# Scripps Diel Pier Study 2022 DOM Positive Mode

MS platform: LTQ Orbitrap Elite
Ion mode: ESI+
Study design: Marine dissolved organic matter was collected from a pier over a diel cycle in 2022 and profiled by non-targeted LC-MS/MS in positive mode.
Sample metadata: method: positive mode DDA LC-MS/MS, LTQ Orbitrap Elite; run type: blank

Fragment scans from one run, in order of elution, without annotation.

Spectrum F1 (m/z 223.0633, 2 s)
strong (>30%): 223.063
medium (5-30%): 207.032
weak (<5%): 163.074 111.952 71.969 127.133 113.034 77.106

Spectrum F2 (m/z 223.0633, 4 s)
strong (>30%): 223.062
medium (5-30%): 207.032
weak (<5%): 152.037 119.978 152.917 200.011 86.893 57.901 70.035 62.029

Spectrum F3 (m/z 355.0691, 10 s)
strong (>30%): 91.057 355.069 285.009 303.019 286.988
medium (5-30%): 268.977 305.002 114.073 191.840 197.795 89.919 201.003 80.069 186.154 159.834 336.044
weak (<5%): 56.003

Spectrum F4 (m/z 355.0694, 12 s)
strong (>30%): 91.057 355.068 285.009 303.019 286.988 268.978
medium (5-30%): 304.998 114.073 67.073 60.970 335.928 93.107 97.934 261.023 329.264 264.934
weak (<5%): 103.004 185.044

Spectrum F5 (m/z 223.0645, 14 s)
strong (>30%): 223.062
medium (5-30%): 207.032 177.054
weak (<5%): 205.159 89.025 109.900 206.248 195.118 157.083 92.128 150.155 126.843 157.073 100.981 126.851 58.897 52.997 91.939

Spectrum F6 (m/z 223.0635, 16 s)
strong (>30%): 223.062
medium (5-30%): 207.033
weak (<5%): 135.044 155.921 154.153 59.085 166.810 74.064 62.083

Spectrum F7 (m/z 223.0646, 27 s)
strong (>30%): 223.062
medium (5-30%): 207.032
weak (<5%): 150.812 83.960 121.884 63.029 63.950 125.060

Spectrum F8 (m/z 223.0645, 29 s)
strong (>30%): 223.062
medium (5-30%): 205.122 161.797
weak (<5%): 104.972 207.032 61.061 208.824 57.980 80.081 58.035 58.915 74.884 118.904 128.920 65.095

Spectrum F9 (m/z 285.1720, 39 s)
strong (>30%): 102.127
medium (5-30%): 156.011 270.119 267.135 243.853 190.225 205.017 247.737 65.079 161.976 68.992 283.322 246.267

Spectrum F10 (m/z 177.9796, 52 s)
strong (>30%): 134.036
medium (5-30%): 97.052 159.957 71.049 150.054 136.851 58.912 65.891 144.068 132.078

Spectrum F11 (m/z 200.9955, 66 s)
strong (>30%): 177.979 149.984 159.969
medium (5-30%): 131.974 159.117 177.956 89.958 185.042 171.069 81.040 139.047 78.984

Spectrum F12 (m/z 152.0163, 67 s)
strong (>30%): 152.016
weak (<5%): 128.986 124.075 110.059 127.960 62.917 129.019 124.039 71.004 142.175 65.927 69.885 61.887 66.995 90.976
